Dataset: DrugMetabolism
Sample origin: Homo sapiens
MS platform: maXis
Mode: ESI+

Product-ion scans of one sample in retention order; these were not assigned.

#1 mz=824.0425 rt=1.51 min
**large, 30-100%** 203.0526 644.0127
**medium, 5-30%** 204.0495 209.0766 273.0934 391.9754 432.7740 435.9380 522.2549 544.8990 562.8665 603.7413 622.0211 634.2665 644.9731 645.0188 646.0167 646.7490 671.3065 693.9326 704.9048 729.5350 770.8593
**small, 0-5%** 338.8799 394.9787 643.8609 646.9786 688.9872

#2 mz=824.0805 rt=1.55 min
**large, 30-100%** 203.0544 644.0096
**medium, 5-30%** 204.0564 622.0098 645.0133 646.0049
**small, 0-5%** 205.0957 228.7347 286.8598 348.9382 427.0419 444.4004 502.8415 506.8130 515.9025 531.8524 566.8903 595.1293 617.7726 623.0295 627.4450 643.9326 646.7461 665.9357 695.3794 726.9244 749.9480

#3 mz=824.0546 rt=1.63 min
**large, 30-100%** 203.0533 644.0150
**medium, 5-30%** 262.8413 492.8965 596.8409 623.7922 645.0128 646.0071
**small, 0-5%** 199.0606 204.0561 205.1069 226.9569 244.0720 340.9174 451.0071 505.8584 510.7725 513.1147 538.7452 622.0718 647.0222 664.8887 678.8799 692.1805 698.8337 699.9232 706.7116 737.8879

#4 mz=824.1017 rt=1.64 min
**large, 30-100%** 203.0533 644.0118
**medium, 5-30%** 622.0394 645.0228 705.9639
**small, 0-5%** 96.9196 199.0550 358.8835 497.9053 513.9257 561.8253 594.8771 621.9778 625.8467 644.1017 645.9873 700.8914 706.8742 736.2734 748.7075 784.9674 812.7462

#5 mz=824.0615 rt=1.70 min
**large, 30-100%** 203.0519 644.0099
**medium, 5-30%** 175.0232 280.8356 384.1206 514.4189 640.9275 642.1337 645.0083 680.9564 684.3403 687.8663
**small, 0-5%** 203.0263 589.8585 609.7796 612.7455 642.3095 643.7923 645.9423 699.6431 704.8062 778.9990

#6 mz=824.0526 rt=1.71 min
**large, 30-100%** 203.0523 644.0164
**medium, 5-30%** 202.0873 202.1077 204.0616 470.0187 530.7698 542.9705 548.0906 559.2630 574.0151 610.7471 628.8054 645.0192 645.1736 737.8754
**small, 0-5%** 422.9567 452.8747 456.9461 540.7570 576.7724 578.0599 613.8223 619.9902 644.2147 646.8531 679.9831 758.6820

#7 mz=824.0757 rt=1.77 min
**large, 30-100%** 203.0537 644.0084
**medium, 5-30%** 645.0124
**small, 0-5%** 282.8360 462.7955 490.7473 499.9727 524.9678 544.8593 555.3644 584.7765 630.7827 638.9604 646.0146 671.2302 674.9559 684.9891 721.9147 730.8322 782.9898

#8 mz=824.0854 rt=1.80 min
**large, 30-100%** 203.0495 644.0114
**medium, 5-30%** 199.1339 204.0573 209.0763 324.9633 458.8881 465.8830 509.4301 548.9337 606.3586 645.0195 677.7415 718.9060 730.6395 734.9665
**small, 0-5%** 464.9235 568.8080 644.3481 658.8312 658.9112 686.9973 727.1993

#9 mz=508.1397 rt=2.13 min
**large, 30-100%** 151.0980 198.0600
**medium, 5-30%** 150.0898 166.0770 180.0555 199.0631 200.0625 242.9073 258.1574 280.1429 311.0920 372.1914 392.8910 406.9572 433.6753 435.6804 468.0337 469.8232 484.7334 493.5387 504.5301 508.1414
**small, 0-5%** 168.0972 187.0971 288.8715 366.8131 463.8870 469.1717

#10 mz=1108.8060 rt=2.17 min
**large, 30-100%** 274.0908 1060.2865
**medium, 5-30%** 221.0883 331.1567 366.1371 598.8773 640.8654 653.8466 838.8106 865.3700 885.8738 915.0601 918.9537 963.8765 969.9832 1009.8434 1011.7740 1018.4410 1018.8915 1056.9832 1058.7058 1060.1146 1060.4513 1066.7743 1069.2025 1070.2224 1091.0956 1098.1056

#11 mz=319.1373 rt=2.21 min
**large, 30-100%** 319.1352
**medium, 5-30%** 134.9992 140.0656 243.9727 247.0647 261.1400 315.0714
**small, 0-5%** 216.8561

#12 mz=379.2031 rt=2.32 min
**large, 30-100%** 116.0702
**medium, 5-30%** 116.0954 140.0831 169.1398 192.1180 203.1040 221.1426 252.1416 254.1620 299.1584 321.6696 328.6696 329.1762 329.6826 361.9217
**small, 0-5%** 120.0784 155.0791 177.0989 195.1116 197.1263 203.0453 237.1329 242.8599 280.1055 331.9695 349.1716 370.6916 377.1559

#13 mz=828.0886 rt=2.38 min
**large, 30-100%** 129.1018 203.0551 209.1161 244.1342 644.0117 828.0901
**medium, 5-30%** 183.0938 215.1385 370.1467 521.2604 526.2772 586.7756 603.2879 650.8300 673.0991 745.8302 768.0786 769.3795 770.0132 774.3867 789.6334 792.7523 810.5846 810.8381 819.4120 825.0814 825.8429 826.1791

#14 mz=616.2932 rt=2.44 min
**large, 30-100%** 187.0704 608.8321 616.2964
**medium, 5-30%** 102.0574 120.0794 141.0649 150.9408 157.1069 175.0736 185.0555 204.1002 214.1146 284.1062 300.1561 331.9527 393.9770 396.9749 429.1497 446.1589 477.9951 526.7801 533.9160 539.9988 554.2777 554.6139 608.3335 610.2965 610.6264

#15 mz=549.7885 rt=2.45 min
**large, 30-100%** 549.7859
**medium, 5-30%** 110.0704 122.0689 130.0634 159.0967 217.0791 268.1617 271.1249 274.1169 296.1511 297.1492 307.1287 316.1339 324.1386 353.2198 385.6921 385.9723 467.5538 476.7438 514.1859 541.2818
**small, 0-5%** 245.0767 272.1763 278.9440 357.1431 386.1297 442.9653 494.3089

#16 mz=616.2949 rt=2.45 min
**large, 30-100%** 413.9755 540.0038 610.9573 611.4476 613.0524
**medium, 5-30%** 120.0829 143.0457 197.1002 234.1057 242.0740 271.0294 290.9209 300.1865 331.1176 351.9597 378.2266 416.2643 427.1913 461.2395 477.9898 478.2625 554.6087 558.0195 586.0265 605.5010 608.8441 611.1559 616.2975

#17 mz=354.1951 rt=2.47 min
**large, 30-100%** 120.0795 175.1177 254.1605 321.6729
**medium, 5-30%** 115.0848 121.0860 151.1211 157.0989 167.1158 194.1232 194.1526 195.1100 209.1386 210.1192 216.1223 217.1330 223.1057 227.1201 237.1351 245.1281 263.1656 293.0110 304.1925 313.6668 322.1920 333.1998 347.6798 348.1838

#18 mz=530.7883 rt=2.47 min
**large, 30-100%** 530.7891
**medium, 5-30%** 112.0894 157.1054 157.1334 158.0898 175.1245 185.1298 187.1252 217.1292 224.1427 242.0487 276.1711 320.1263 333.1306 366.7996 380.9917 401.0316 402.2066 419.2415 424.2034 436.2430 453.7326 458.1567 472.8976 476.6622 489.9557 503.7706 510.5972

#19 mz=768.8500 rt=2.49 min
**large, 30-100%** 768.8498
**medium, 5-30%** 187.0720 274.0997 313.1104 442.1585 445.2520 574.2935 645.3322 646.3366 758.4177
**small, 0-5%** 159.0771 175.1173 185.0567 188.0731 331.1225 446.1486 446.2616 460.1745 517.1955 556.2780 576.2996 632.2134 675.8232 676.3226 759.4068 759.8394 760.3442 760.8477

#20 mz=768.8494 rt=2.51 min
**large, 30-100%** 768.8503
**medium, 5-30%** 274.1025 445.2492 574.2921 645.3317 646.3311 758.4133
**small, 0-5%** 175.1193 187.0703 233.1598 239.1033 275.1059 313.1104 388.2283 389.1286 428.1400 442.1613 446.1587 446.2549 460.1659 575.3018 593.2204 614.2106 632.2228 675.8121 676.3282 759.4128 759.8333

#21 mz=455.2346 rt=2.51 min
**large, 30-100%** 129.1028 414.1924 455.2307
**medium, 5-30%** 110.0723 159.0909 164.9201 177.1129 226.1499 234.1472 254.0862 257.1435 259.1469 276.9600 285.1307 310.8659 331.1921 360.1821 368.1582 388.1989 402.7090 402.8878 403.2170 407.2507 415.1909 432.1993 446.2300 446.7263 452.2153

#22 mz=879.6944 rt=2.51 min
**large, 30-100%** 182.0786 186.0769 204.0846 274.0930 292.1040 440.1828
**medium, 5-30%** 136.0741 168.0650 193.0970 239.1010 275.0960 300.1950 382.1690 609.3231 644.0052 755.4136 784.1694 840.4802 848.0110 848.8459 860.2108

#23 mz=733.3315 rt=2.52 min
**large, 30-100%** 182.0819 733.3298
**medium, 5-30%** 136.0764 165.0543 169.0654 175.0750 185.0523 187.0704 239.1052 240.1300 242.0785 296.1262 337.1534 382.1682 389.1331 440.1793 445.2473 574.2938 645.3329 646.3307 708.2534 724.3215 724.8224
**small, 0-5%** 172.0726 183.0852 193.0966 690.2411 712.3679

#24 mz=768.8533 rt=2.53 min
**large, 30-100%** 768.8454
**medium, 5-30%** 123.1017 136.0764 175.1144 182.0820 187.0694 239.1078 240.1298 274.1047 331.1243 440.1789 445.2480 574.2906 594.2208 623.2892 645.3304 646.3232 675.8239 676.3107 683.8786 712.7448 734.3905 758.4222 759.8411 760.3410 764.3998 765.0626 766.1401

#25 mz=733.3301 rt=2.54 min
**large, 30-100%** 136.0755 182.0806 239.1011 733.3285
**medium, 5-30%** 165.0537 175.0729 187.0705 203.0660 204.0887 240.1112 260.0928 274.0959 337.1512 353.1465 361.1424 422.1568 440.1754 441.1884 445.2597 446.1626 574.2994 645.3290 646.3247 669.8673 697.3280 700.9482 709.2510 731.7597

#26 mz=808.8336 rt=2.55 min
**large, 30-100%** 808.8334
**medium, 5-30%** 256.0916 313.1140 428.1400 445.2546 574.2957 645.3281 758.4191 759.4174 759.8511 760.3441 760.8465
**small, 0-5%** 175.1184 185.1130 371.1249 424.1442 442.1632 540.1504 614.1583 644.0159 675.6318 730.4617 761.2693 764.5048 800.3195 803.3243 806.2364 806.7597

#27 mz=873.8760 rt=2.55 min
**large, 30-100%** 873.8737
**medium, 5-30%** 197.1161 274.0929 327.0890 337.1422 354.1755 359.1151 369.2019 382.1707 386.1603 424.2170 427.1441 452.1984 497.2048 527.2745 565.2438 570.2211 626.2910 674.3464 715.2576 720.6965 741.3036 772.4252 806.6627 838.8141 856.8711 865.3659 869.9755

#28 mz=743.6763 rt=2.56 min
**large, 30-100%** 743.6786
**medium, 5-30%** 166.0471 179.0353 201.1235 202.0812 204.0855 205.0690 240.1283 268.1297 298.8762 310.1632 382.1660 386.1779 497.1956 504.7759 603.6368 606.8531 619.9310 623.1932 642.8135 671.3405 680.3619 680.8452 721.5496 735.1085 737.6896 738.0034 740.8952

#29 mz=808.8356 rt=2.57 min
**large, 30-100%** 808.8354
**medium, 5-30%** 141.0665 445.2520 499.1614 540.1392 574.2914 645.3354 758.4066 759.8416 760.3428
**small, 0-5%** 175.1140 277.0623 371.2100 372.1256 428.1356 446.2547 512.1331 646.3149 647.3474 712.1925 713.2038 743.2663 750.8481 751.3333 759.4277 761.3144 800.3364 803.3990

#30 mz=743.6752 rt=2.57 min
**large, 30-100%** 743.6827
**medium, 5-30%** 102.0571 110.0709 182.0836 215.0565 215.1246 228.1371 230.0756 268.1309 337.1567 354.1361 382.1662 480.1646 497.1988 498.2126 511.2896 566.2636 578.3148 579.3087 603.3390 659.2292 680.3577 723.2667 729.1367 732.2416 737.9919 740.2881 740.6751

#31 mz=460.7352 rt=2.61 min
**large, 30-100%** 263.1402
**medium, 5-30%** 120.0797 264.1383 320.6619 350.1689 378.1948 378.6970 424.2307 451.7294 452.7321 460.7395
**small, 0-5%** 137.0673 177.0953 185.0954 209.1362 254.1668 262.9414 296.8938 329.6739 355.1926 364.1895 369.6895 370.2023 388.1682 396.2340 405.1732 432.2314 452.2328

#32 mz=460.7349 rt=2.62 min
**large, 30-100%** 263.1392
**medium, 5-30%** 120.0815 264.1407 265.1432 350.1681 369.7046 378.1943 424.2297 451.7254 460.7321
**small, 0-5%** 118.0882 157.0942 157.1082 166.0738 185.0932 199.0648 254.1595 272.1552 329.6719 330.6811 351.1835 355.1851 364.2017 364.6915 369.2068 378.6900 397.2384 428.2428

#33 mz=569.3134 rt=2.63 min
**large, 30-100%** 569.3147
**small, 0-5%** 86.0964 120.0803 185.0567 201.0840 203.0527 212.0419 234.8824 253.9873 274.0374 320.1862 327.1857 356.1767 379.9328 382.1666 382.7871 386.7934 399.4003 401.2786 405.2449 447.3325 472.2260 479.7080 483.6955 519.7776 541.0184 543.3061 567.5233

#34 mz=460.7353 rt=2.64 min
**large, 30-100%** 263.1403
**medium, 5-30%** 86.0955 110.0736 171.0733 192.0772 205.1096 225.8790 250.9729 263.1125 264.1407 272.1465 277.0071 292.1331 313.2233 320.6627 329.6595 342.1887 351.1726 367.2146 377.9254 388.2058 388.8495 412.3542 424.2256 437.7332 451.7309 452.2216 452.7388

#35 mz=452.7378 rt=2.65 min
**large, 30-100%** 263.1377
**medium, 5-30%** 120.0790 209.1411 254.1654 264.1403 312.6725 321.6678 350.1695 361.1919 370.1963 408.2422 452.7351
**small, 0-5%** 157.0968 166.1310 167.0843 185.0961 195.1152 239.0878 313.1675 316.1780 361.6971 370.6971 371.2012 399.2040 409.2339 440.2282 443.7336 444.2281

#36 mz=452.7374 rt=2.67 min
**large, 30-100%** 263.1386
**medium, 5-30%** 120.0799 264.1432 312.6663 321.6736 350.1699 370.1987 370.6979 408.2332 443.7303 452.7381
**small, 0-5%** 157.1026 166.0860 185.0917 237.1385 254.1638 299.1627 347.1945 361.1902 361.6915 371.2034 444.2302

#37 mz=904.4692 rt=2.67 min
**large, 30-100%** 904.4617
**medium, 5-30%** 263.1422 375.1730 757.4210 842.7957
**small, 0-5%** 124.0737 130.0674 219.1362 324.1884 334.1931 415.9726 440.2170 442.2364 644.0161 713.4162 741.0441 751.8100 757.3795 810.6025 848.0809 857.6260 858.1832 861.8093 865.6100 866.5540 876.8552 886.4850 897.2120

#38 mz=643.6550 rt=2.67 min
**large, 30-100%** 86.0959 173.1273 174.1288 195.0832 201.1212 239.1840 451.2305 502.7806 561.2946 581.2781 637.6575
**medium, 5-30%** 84.0378 167.0954 173.0729 251.1326 262.1552 265.1328 272.1570 355.1310 397.8548 400.9336 484.4083 518.2324 527.3127 533.6784 554.2350 569.7987 619.5165

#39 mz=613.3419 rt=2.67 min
**large, 30-100%** 613.3395
**medium, 5-30%** 86.0927 90.0614 101.0693 120.0794 127.0914 213.0888 216.0862 217.1663 219.1282 242.1207 275.1182 316.1407 372.1593 391.1058 431.0143 479.2216 488.5702 490.2068 492.2254 519.2327 539.9323 549.3001 549.5019 554.6403 575.2162 588.8284 610.3505

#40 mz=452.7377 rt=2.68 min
**large, 30-100%** 263.1394
**medium, 5-30%** 120.0802 254.1605 264.1411 321.6757 322.1769 350.1680 361.1918 361.6944 370.1957 370.6984 443.7370 444.2296 452.7396
**small, 0-5%** 121.0826 166.0855 274.1538 313.1681 347.1921 351.1797 356.1958 371.1977 380.2331 408.2318 409.2358 435.3291

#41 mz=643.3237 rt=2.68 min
**large, 30-100%** 154.0636 173.0920 173.1251 201.1200 637.7432
**medium, 5-30%** 120.0828 171.0336 201.0961 202.1318 252.0956 290.1637 306.1645 322.1877 323.2009 347.1122 401.1952 412.1657 436.1704 437.8918 452.2372 458.0870 464.8327 480.2267 514.3488 540.7424 594.8173 602.0331 643.3219

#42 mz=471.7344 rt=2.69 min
**large, 30-100%** 86.0949 132.1031 185.9982 189.0143 221.0952 296.1448 297.1241 383.1665 406.1900 408.8247 448.2004 456.7141 458.7068
**medium, 5-30%** 167.0062 199.0919 212.0355 235.7939 266.0404 295.1862 306.1202 325.1135 333.9190 340.1338 352.0266 435.1741 442.2447 450.0298 452.9667

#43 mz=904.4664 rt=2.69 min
**large, 30-100%** 904.4678
**medium, 5-30%** 112.0116 200.1028 201.0477 232.9888 237.1314 274.0912 300.1962 351.1294 404.1753 453.2196 579.8464 614.3433 615.3417 621.7893 641.8984 643.2374 693.6376 707.9272 713.2278 755.9153 810.3021 830.7548 836.4318 847.4275 857.2317 864.7490 901.4102

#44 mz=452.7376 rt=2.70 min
**large, 30-100%** 263.1391
**medium, 5-30%** 120.0815 237.1352 264.1427 299.1679 321.6721 350.1693 361.1888 361.6917 370.2006 370.6954 443.7301 445.2335 452.7387
**small, 0-5%** 177.0983 185.0927 195.1118 223.2083 254.1614 265.1432 274.1517 313.1731 322.1750 363.2175 371.2236 380.2464 408.2308 444.2273

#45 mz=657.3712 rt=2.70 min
**large, 30-100%** 657.3658
**medium, 5-30%** 101.0752 136.0736 182.0111 252.0996 389.8760 409.8582 470.9838 505.9948 517.9664 519.3260 529.3464 534.9819 539.9272 545.6035 594.0885 629.6568 654.3260
**small, 0-5%** 164.9234 282.9118 316.8621 481.1942 492.6744 518.9367 528.8639 529.9167 538.0049 578.1490

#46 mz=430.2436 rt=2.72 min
**large, 30-100%** 216.1198 430.2458
**medium, 5-30%** 120.0768 123.1181 159.0668 160.0688 176.0929 181.0303 186.9240 204.8938 216.1701 224.1175 231.0969 232.9903 254.1050 258.0797 301.0378 330.9527 346.7951 347.4308 365.0280 368.8051 372.9060 381.7492 396.1439 407.1894 407.2280 410.1251

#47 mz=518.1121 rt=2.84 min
**large, 30-100%** 324.0697 518.1143
**medium, 5-30%** 325.0706 326.0670 342.0781 343.0850 344.0758
**small, 0-5%** 168.0728 176.0252 203.0388 205.0300 289.0639 297.0586 298.0596 299.0564 304.0646 314.0857 327.0665 366.9249 391.0403 398.3416 423.1129 471.2441

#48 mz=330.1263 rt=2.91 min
**large, 30-100%** 182.0650 328.1125 330.1233
**medium, 5-30%** 149.0739 150.0904 151.0909 168.0992 281.1077 287.1021 296.1548 301.1238
**small, 0-5%** 127.1085 136.0744 168.0443 175.9700 176.8730 187.1116 203.9394 222.9421 238.9043 269.8953 280.1027 290.0271 297.0807 298.0659 302.0738 317.8354 326.8722

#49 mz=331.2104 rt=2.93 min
**large, 30-100%** 331.2101
**medium, 5-30%** 134.9617 162.9055 226.9798 230.8862 251.8465 255.1176 268.8570 281.1917 283.1022 296.1375 301.1258 311.1990 329.1159
**small, 0-5%** 182.0628 261.1527 308.8766 326.3017

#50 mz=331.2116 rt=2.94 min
**large, 30-100%** 331.2110
**medium, 5-30%** 182.0612 237.8827 277.1206 281.1150 291.1140 298.3373 301.1204 313.2199 329.1161
**small, 0-5%** 120.0795 144.9552 166.0321 167.0235 167.0864 168.1005 184.0063 202.9216 209.1291 227.2083 240.1480 249.9813 254.1976 273.0959 285.8633 295.2088 296.2084 329.1960

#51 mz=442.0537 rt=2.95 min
**large, 30-100%** 182.0634
**medium, 5-30%** 162.0757 175.1093 184.0669 282.1219 297.1458 298.1479 320.0903 362.0993 363.1093
**small, 0-5%** 151.0909 166.0271 183.0678 227.0016 228.0314 263.0974 268.1414 276.0992 280.1040 281.0476 283.1184 310.8363 355.3289 357.2238 367.9793 368.9923 377.8960 399.7158
